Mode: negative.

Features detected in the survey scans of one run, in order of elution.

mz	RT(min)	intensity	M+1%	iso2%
395.260	16.25	2.2e1	-	-
846.606	16.26	4.8e1	-	-
494.103	16.26	3.5e1	-	-
811.352	16.27	5.3e1	-	-
437.336	16.27	3.2e1	-	-
1065.781	16.28	2.1e1	-	-
705.492	16.28	2.0e1	-	-
846.350	16.29	2.6e1	-	-
701.504	16.29	2.4e1	-	-
629.436	16.29	1.7e1	-	-
486.278	16.29	1.7e1	-	-
533.445	16.29	9.1e0	-	-
669.499	16.30	4.4e1	-	-
875.679	16.30	1.7e1	-	-
1149.842	16.30	7.4e0	-	-
465.329	16.30	6.1e1	-	-
917.674	16.30	3.2e1	47	-
200.854	16.31	5.9e1	-	-
136.892	16.31	4.6e1	-	-
889.684	16.31	2.4e1	-	-
153.866	16.31	2.3e1	-	-
1136.823	16.31	1.4e1	-	-
469.328	16.31	1.2e1	-	-
466.343	16.32	2.3e1	-	-
1064.772	16.32	1.8e1	-	-
656.502	16.32	1.7e1	-	-
496.345	16.33	5.2e1	-	-
221.837	16.33	4.1e1	-	-
482.335	16.33	2.9e1	-	-
201.850	16.33	2.2e1	-	-
585.366	16.33	1.3e1	-	-
1077.772	16.34	2.1e1	-	-
151.874	16.34	1.4e1	-	-
349.232	16.34	1.1e1	-	-
575.426	16.35	4.6e1	-	-
713.175	16.35	3.1e1	-	-
991.722	16.35	1.8e1	-	-
471.342	16.35	1.6e1	-	-
480.358	16.35	1.3e1	-	-
714.156	16.35	1.1e1	-	-
